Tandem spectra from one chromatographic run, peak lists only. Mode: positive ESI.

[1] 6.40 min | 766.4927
# mid (5–20 %)
419.2049
# high (> 20 %)
749.5123,337.0984,671.2888,710.6481,255.1049,663.4306,229.1943,198.8984,385.2936,439.2343,136.0874,197.0047,410.1886,462.8952,147.0787,234.0689,345.0936,763.3510,763.4773,91.0517,177.1312,291.1530,475.7994,491.2841,549.7944,559.3455,589.2355,450.9660,507.2765,523.9209,687.3400,365.1325,487.2269,563.3113

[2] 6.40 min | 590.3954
# mid (5–20 %)
121.0627,447.2568,177.1100,365.1335,221.1369,209.1148,485.3589,335.2611,553.4038,133.0854,337.1547,357.9457,421.1611,513.2090,265.1593,575.3926,132.0932,145.1003,203.1407,239.1454,287.8885,109.0960,134.9741,159.1131,237.1358,246.9529,247.1998,542.0135,105.0662,161.0929,243.1776,336.2609,182.1138
# high (> 20 %)
573.3978,574.4044,379.1404

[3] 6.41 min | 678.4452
# low (≤ 5 %)
335.2609,177.1073,291.2261,167.1058,175.0970,149.0952,339.1492,339.1065,295.7099,675.3646,663.4476,675.4059,273.2239,296.1853,382.2609,663.4883,676.4138,131.0647,250.1124,404.2309,229.1552,573.3973,661.6345
# mid (5–20 %)
366.1354,661.4547,338.1052,662.4511,121.0624,247.2008,367.1377,221.1336
# high (> 20 %)
365.1336,337.1027

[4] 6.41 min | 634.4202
# mid (5–20 %)
310.1980,340.1220,353.2282,191.1387,417.2656,492.2791,121.0642,283.1584,313.2132,379.2770,191.1169,147.0781,178.1328,199.0863,221.0509,115.0481,133.8470,169.0880,291.1226,299.2452,321.1302,339.1144,365.1481,435.2102,613.4409,116.0590
# high (> 20 %)
617.4228,337.1061,618.4282,619.4279,273.2141,338.1099,247.2011,491.2859,133.0821,177.1117

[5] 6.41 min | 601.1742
# mid (5–20 %)
301.1536,315.3350,372.9003,253.0008,271.2590,337.1037,440.3852,465.3753,511.4047,578.0158,596.9160,227.2379,241.1420,292.1173,341.2412,347.9731,465.2458,566.3359,599.3593,105.0326
# high (> 20 %)
365.1337,593.9103,261.1062,366.1332,598.4047,483.7863,112.0862,441.2785,574.7605,172.0872,385.3340,133.0822,243.1529,357.2240,494.2943,145.0986

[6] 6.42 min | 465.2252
# low (≤ 5 %)
387.2971,449.3421,183.1241,191.1112,137.0600,337.2790,408.3184,245.1349,401.1628,143.0844,178.9910,298.9942,166.0922,170.0278,215.1348,255.1812,306.0937,363.3065,365.3186,404.8427,445.3321,128.1112,145.0627,211.0601,269.2456,428.3647,441.1991,146.0870,181.1868,213.1622,253.2159,307.2217
# mid (5–20 %)
177.1100
# high (> 20 %)
385.2898,463.2999,386.2932

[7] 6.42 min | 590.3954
# mid (5–20 %)
133.0838,193.1145,335.2526,105.0663,291.2298,131.0829,247.2048,137.0912,255.1590,587.3909,292.2417,441.3086,350.2130,575.3991,211.1285,447.2527,145.1010,175.0996,320.1547,351.1922,209.1149,371.2168,466.2421,504.2719,529.3916,91.0498,221.1545,223.1487,309.1868,117.0667,159.1130,191.0986,265.1615
# high (> 20 %)
573.3981,574.3984,121.0639

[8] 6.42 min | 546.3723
# mid (5–20 %)
177.1128,338.1010,121.0622,335.2597,404.2431,163.1078,265.1465,147.1225,287.2008,95.0095,424.3170,526.9973,117.0700,191.1084,209.1091,290.1498,357.2766,165.0868,277.0924,387.2487,483.2049,530.4397,119.0878,227.0593,276.0575,317.2467,443.3147,454.1891,532.3921,112.0799
# high (> 20 %)
529.3729,530.3735,291.2305,403.2278,133.0829,337.1022

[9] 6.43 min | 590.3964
# low (≤ 5 %)
115.0503,167.1054,191.1415,251.1322,327.2564,336.2577,337.1622,441.3120,574.5129,175.1001,271.1641,353.2264
# mid (5–20 %)
291.2292,335.2575,273.2151,247.2065,133.0845,575.4053,134.0857,121.0653,587.3440,147.0764,235.1292,448.2558,265.1590,105.0704,109.0965,141.1032,255.1622,573.5507,481.2099
# high (> 20 %)
573.3987,574.3992,177.1111,447.2520,221.1356

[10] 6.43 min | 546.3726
# mid (5–20 %)
177.1099,133.0845,121.0644,404.2385,336.2575,337.1050,221.1302,531.3735,253.1456,292.2358,209.1168,211.1370,359.2147,245.1287,315.1729,495.5284,247.1999,291.2278,405.2230,449.2285,485.3385,107.0791,117.0701,299.0287,445.3558,505.2727,271.1560,297.1604,463.6914,511.2250,147.1139,173.1086,273.2171
# high (> 20 %)
529.3714,530.3716,403.2268

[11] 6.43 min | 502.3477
# mid (5–20 %)
121.0621,133.0837,209.1111,335.2579,487.3562,253.1401,134.0864,171.1132,421.2470,460.1704,291.2217,295.8535,338.9168,115.0460,119.0857,194.9951,199.1201,271.1444,305.1901,488.3513,147.0764,279.1515,404.2270,457.8064,499.2886,118.9426,129.0920,273.2109,315.1868,500.3882,107.0503,235.1288
# high (> 20 %)
485.3466,359.2021,360.2068,486.3463

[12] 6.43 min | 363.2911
# mid (5–20 %)
165.0765
# high (> 20 %)
163.0725,164.0777,243.0927,106.0345,105.0314,335.9987,151.0719,264.2355,271.1281,222.8994,86.9129,134.0910,195.1284,273.1879,328.2558,343.2459,127.1521,145.0292,189.1265,177.1070,181.0851,226.0569,292.0630,344.1965

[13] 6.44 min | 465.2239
# low (≤ 5 %)
362.2242,165.1276,462.3481,133.0870,310.1771,397.2224,117.0873,139.0701,233.0694,307.0790,362.1863,132.9974,445.3181,157.1007,269.0728,365.3046,400.6534,409.3396,425.1817,444.1944,463.2420,385.3351,365.1382,465.2250
# mid (5–20 %)
386.2929,387.2946,238.9488,141.0890
# high (> 20 %)
463.3013,385.2901

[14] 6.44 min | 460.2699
# mid (5–20 %)
121.0633,399.0711,365.3125,197.7841,250.1470,309.1869,127.0692,440.0266,105.0663,225.1043,285.1829,428.2661,125.0979,143.0844,253.1432,195.1201,227.1403,283.1674,304.8602,339.0737,343.2201,410.2049,105.0337,151.0909,155.0970,165.0842
# high (> 20 %)
315.1763,441.3199,363.3079,177.1131,133.0857,271.1555,316.1786,364.3117,442.3244,458.3473

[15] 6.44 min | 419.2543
# high (> 20 %)
417.3104,417.1819,163.0758,222.1668,293.1854,383.6928,171.0586,175.0839,230.1405,372.2020,273.2273,354.0446,402.2508,112.0505,145.0101,239.1446,277.1554,361.3468,401.2138

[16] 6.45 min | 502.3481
# low (≤ 5 %)
121.0628,178.1125,485.2918,499.3534,201.1620,487.3459,361.2108,209.1165,221.1371,379.2824,135.0770,241.7969,311.2283,406.2400,500.7021,87.0408,104.0599,163.1053,472.8136,488.3609,147.0739,274.1811,317.2561,485.4364
# mid (5–20 %)
133.0833,360.2090,165.0876,335.2569,247.2032,291.2281,177.1100,167.1032,253.1476
# high (> 20 %)
485.3450,359.2043,486.3461

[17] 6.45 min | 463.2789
# mid (5–20 %)
215.0911,125.0312,141.0654,253.0103,363.3122,425.2307,137.0005,265.1313,119.0835,346.7910,391.1474,442.1768,452.7411,173.1268,181.0931,261.1227,310.1874,321.2328,147.0739,195.1268,215.0269,257.2370,367.1865,392.2019
# high (> 20 %)
385.2874,177.1074,461.2807,283.1718,364.3123,362.2127,386.3080,155.0986,111.0425,207.0528,225.1161,309.0924

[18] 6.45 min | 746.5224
# high (> 20 %)
729.5421,744.5432,177.1153,730.5411,337.1073,569.6907,727.5242,377.3324,131.0692,387.2722,744.9680,263.0764,133.0891,327.1989,335.2664,471.2337,253.0704,284.1563,350.6819,163.1104,169.1190,223.1457,232.0990,135.1174,173.1111,201.1535,313.1780,315.2784,381.1499,433.2381,744.4064,269.2489,289.9500,351.1810,351.2108,403.2401

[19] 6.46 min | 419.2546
# mid (5–20 %)
167.0672,333.1607,354.2241,95.0812,215.0823,177.0995,274.1613,102.0678,222.1401,337.1044,402.2108,417.3305,166.0819,272.1503,333.2019,395.1802,395.2356,404.4427,417.2737,133.0842,350.1342
# high (> 20 %)
163.0743,164.0761,401.2121,105.0305,239.1424,417.1885

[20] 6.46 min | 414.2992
# low (≤ 5 %)
161.0500,249.1668,259.1474,369.1574,390.1650,91.0536,230.1585,259.2050,107.0338,163.0726,291.2276,394.3586,134.0909,178.0824,221.1367,267.1553,285.8412,117.0679,395.2909,353.2060
# mid (5–20 %)
272.1555,398.2986,121.0614,165.0848,209.1125,177.0904,273.1541,133.0784,227.1312,412.3780,183.1079,105.0332
# high (> 20 %)
271.1502,397.2901

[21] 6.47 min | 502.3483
# low (≤ 5 %)
147.0802,231.1840,314.8372,330.2217,389.1131,167.1192,173.0927,205.1575,273.1515,301.2122,331.3137
# mid (5–20 %)
271.1513,177.1132,360.2047,165.0869,121.0612,335.2557,472.2952,105.0353,107.0471,163.0727,424.3591,343.2861,241.1449,288.1888,415.2697,122.0919,209.1144,253.1411
# high (> 20 %)
485.3448,359.2028,486.3451,407.3328,291.2287,487.3546,133.0851

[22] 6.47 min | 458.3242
# low (≤ 5 %)
167.1067,317.1802,122.0699,243.1543,148.0810,127.1465,218.7983,251.1573,309.0888,387.1781,417.1639,248.9785,434.1281,442.3816,118.0751,189.1537,192.1129,203.1435,261.1097
# mid (5–20 %)
133.0834,121.0622,147.0769,209.1166,291.2267,165.0894,335.2503,247.2083,119.0835,107.0840,199.1255,292.2318,133.0638
# high (> 20 %)
315.1788,441.3181,316.1828,442.3263

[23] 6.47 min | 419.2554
# mid (5–20 %)
145.0579,165.1607,223.0239,269.2488,333.1727,383.1942,399.0787,400.2195,337.1126,405.3067,149.0200
# high (> 20 %)
163.0743,105.0319,417.1839,177.1102,239.1438,371.2067,308.1039,334.0905,131.0862,402.2183,251.0533,385.2675,112.0441,164.0745

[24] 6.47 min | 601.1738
# high (> 20 %)
365.1351,594.4151,593.9124,149.0599,261.1044,596.3852,105.0330,315.2854,279.1546,502.8157,233.0760,366.1385,342.0974,503.8968,569.3326,177.1165,309.1832,163.0722,175.1101,271.2589,430.1522,596.9030,243.1481,303.1199,234.0858,279.2011,312.7523,387.2994,106.0324,133.0854,199.1227,254.1451,321.2453,357.2313,370.7265,557.9357

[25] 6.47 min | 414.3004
# low (≤ 5 %)
105.0316,129.0490,103.0514,122.0699,370.6958,371.2090,203.8497,412.2224,160.1153,133.0844,91.0544,111.0425,183.1052,253.1478,147.0762,149.0552,177.0937,245.1877,159.1055,396.2361,412.3545,111.9662,117.0657,135.0734,158.9977
# mid (5–20 %)
397.2913,165.0883,121.0634,272.1594,209.1148,398.2935,163.0713,291.2295,93.0699,177.1047
# high (> 20 %)
271.1531

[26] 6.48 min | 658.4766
# mid (5–20 %)
221.1320,447.3549,448.3816,459.2841,498.3113,547.3217,333.1401,440.3349,443.2727,507.3660,171.1053,181.0770,183.2182,209.1321,237.1572,283.1751,341.2778,360.0476,525.2869,560.3569,605.4123
# high (> 20 %)
641.4796,656.4955,642.4885,365.1280,133.0835,643.4774,435.1022,655.3743,353.2293,210.1684,656.4283,656.9581,177.1116,227.2301,251.0753

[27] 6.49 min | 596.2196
# low (≤ 5 %)
531.3035,134.0863,183.2155,234.0750,239.1375,275.1911,394.0704,554.0588,579.3191,166.0921
# mid (5–20 %)
164.0762,399.1370,177.1074,342.1049,579.2142,106.0371,135.0434,150.0661,271.2630,561.3599,345.2339,370.1393,580.2631,579.3835,165.0772,111.1158,188.1025,263.0506,323.2267
# high (> 20 %)
163.0740,149.0585,341.0995,105.0316,221.1158,193.0848,369.1315

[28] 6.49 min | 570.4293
# mid (5–20 %)
555.4435,372.2315,369.1854,560.3569,219.1219,315.2820,117.0894,243.1467,538.1187,568.3416,223.1546,523.2749,174.0777,188.0997,210.0532,252.1161,477.2620,221.1342,465.3890,195.1200,227.2377,397.2262,481.3080,297.1783,311.2072,549.3283,134.0863,225.1042,243.1187
# high (> 20 %)
553.4292,551.4158,554.4272,177.1107,568.4374,133.0851,371.2295

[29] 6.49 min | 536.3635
# mid (5–20 %)
301.2156,521.3605,533.8748,534.3371,387.3034,453.3885,531.3466,512.5202,212.1329,261.1997,505.8983,199.1424,493.1588,183.1348,293.2057,337.0984,351.1437,527.3030,155.0986,164.1021,219.1278,346.3023,528.8768,248.0946,277.2148,318.2011,527.8012
# high (> 20 %)
527.8758,534.8293,528.3758,530.3463,530.8586,317.7033,133.0814

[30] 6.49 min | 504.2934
# mid (5–20 %)
486.3478,425.3635,221.1353,498.8526,360.2055,415.2713,113.1326,239.1474,188.0970,177.1084,121.0572,291.2406,389.3300,502.3683,111.1169,370.7303,485.8087,117.0985,183.2021,232.1232,257.2465,443.1723,494.8380,166.0870,164.1046,253.1367,335.2008,484.3155,499.3518,155.1307
# high (> 20 %)
407.3340,424.3597,408.3360,133.0831,485.3398,359.2055

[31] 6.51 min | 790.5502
# mid (5–20 %)
337.1077,459.2851,706.3782,727.3625
# high (> 20 %)
773.5605,788.5779,774.5621,775.5814,502.5588,591.3571,497.3798,107.1058,218.9248,299.0044,343.0688,397.2261,177.1120,205.1575,272.9709,729.3247,428.3727,509.3878,771.4913,171.1053,216.1829,556.2933,747.7107,787.4997,183.2048,215.0677,284.1797,339.0191,365.1301,663.4101

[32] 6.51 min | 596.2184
# mid (5–20 %)
133.0859,399.1380,106.0353,177.1098,164.0760,342.1053,219.1190,222.1519,276.1532,411.2765,171.1183,255.1039,271.2485,309.1779,331.2124,347.1649,358.2918,131.0692,337.1056,448.7184,469.2303,525.3052,594.4107,144.1040,163.1120,194.0965,195.0952,253.2095
# high (> 20 %)
163.0740,149.0573,105.0321,193.0838,341.1002,221.1166,369.1305,150.0604

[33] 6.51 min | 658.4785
# mid (5–20 %)
208.1356,409.2187,375.2419,302.2171,397.2340,279.1712,626.9028,656.4261,251.0745,343.2309,485.2917,635.3337,277.2148,315.2934,354.2159,452.3519,601.1968,129.0851,205.1519,239.1854,280.9913,309.1867,327.2030,465.3880,553.3289
# high (> 20 %)
641.4808,656.4967,133.0833,640.4475,459.2839,359.3049,151.0156,642.4890,177.1092,252.0971,301.2162

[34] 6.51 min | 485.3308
# mid (5–20 %)
401.1646,383.1478,406.1678,419.1725,442.1976,288.1820,121.0647,298.7398,481.7287,188.1106,285.1558,479.0270,141.1645,199.1514,467.2084,217.1604
# high (> 20 %)
482.3999,476.8387,479.3196,483.4066,465.3763,477.3401,466.3720,407.3347,479.8252,134.0825,384.2340,392.7444,221.1277,483.3476,133.0853,315.2925,365.1515,483.2941,424.1798,382.2607

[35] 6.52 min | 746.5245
# mid (5–20 %)
397.2401,663.4613,555.2974,744.5400,459.2860,90.0622,383.2215,742.4574,569.3821,111.0802,315.2857,354.2300,685.5084,109.0985,163.0697,227.1251,491.3899,105.0703,265.1676,285.9016,315.1407,407.2681,444.0852,518.0713,353.2258,548.3447,587.9380,677.8312,686.3705
# high (> 20 %)
483.3634,729.5339,484.3692,730.5347,731.5454,485.3692,177.1098

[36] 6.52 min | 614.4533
# mid (5–20 %)
230.1524,143.1058,217.1164,222.1400,227.2450,320.7490,423.7600,582.3831,194.9645,233.0692,261.1097,321.1621,357.1975,531.2457,183.0944,271.9338,315.2966,443.7794,461.2626,177.0888,221.1371,323.2570
# high (> 20 %)
597.4565,612.4624,598.4582,371.2214,177.1118,133.0827,337.1049,607.9135,416.2455,415.2502,188.0997,597.3645,595.4294,582.8646

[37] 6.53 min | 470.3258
# mid (5–20 %)
133.0839,462.8333,468.2959,370.7328,373.2103,465.3184,340.1989,283.1700,453.3720,463.3376,299.1695,279.2776,468.7939,221.1404,408.8005,232.1292,182.0709,362.2288,396.2242,268.0138,271.0232,298.1628,337.1620,399.2178,419.2206
# high (> 20 %)
461.8347,462.3353,464.3139,464.8088,451.3591,468.3890

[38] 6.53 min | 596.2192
# mid (5–20 %)
399.1490,150.0620,164.0802,133.0852,222.1167,342.1001,400.1452,415.2488,369.1292,479.1663,233.0714,228.2501,141.1645,401.1428,161.0500,165.0764,178.1127,272.2651,321.1230,397.2542,100.0750,243.1435,304.6761,135.1174,267.1454,387.2916,309.1902,537.3578,585.3761,155.1010
# high (> 20 %)
163.0733,149.0569,105.0319,341.1007,221.1159,193.0831

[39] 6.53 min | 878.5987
# high (> 20 %)
168.1018,861.6153,795.9357,382.9452,716.2347,117.0915,337.1146,570.2269,876.5293,159.0780,317.1592,337.1839,859.4083,133.0857,710.3937,812.0076,177.1126,178.1195,227.1611,271.1508,277.1783,305.8536,339.1619,463.2674,531.3282,541.3380,683.1783,285.0618,505.0623,575.2943,614.3471,748.0097,866.2128,875.4866,365.1396,573.3574

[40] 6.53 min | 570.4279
# mid (5–20 %)
551.4199,283.1796,315.2863,489.3156,113.1305,207.0524,472.1808,221.1389,225.1479,189.0408,272.2749,233.0706,327.2046,269.1775,222.1536,539.3441,527.9971,224.1328,261.1743,419.2578,538.3400,127.1498,155.0936,227.2300,472.3147,117.0871,465.6626,102.0658,161.1163,281.1346,177.1111
# high (> 20 %)
553.4255,371.2292,554.4301,568.4402,133.0877

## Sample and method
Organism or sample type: Homo sapiens
MS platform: maXis
Run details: material: skin swab
Data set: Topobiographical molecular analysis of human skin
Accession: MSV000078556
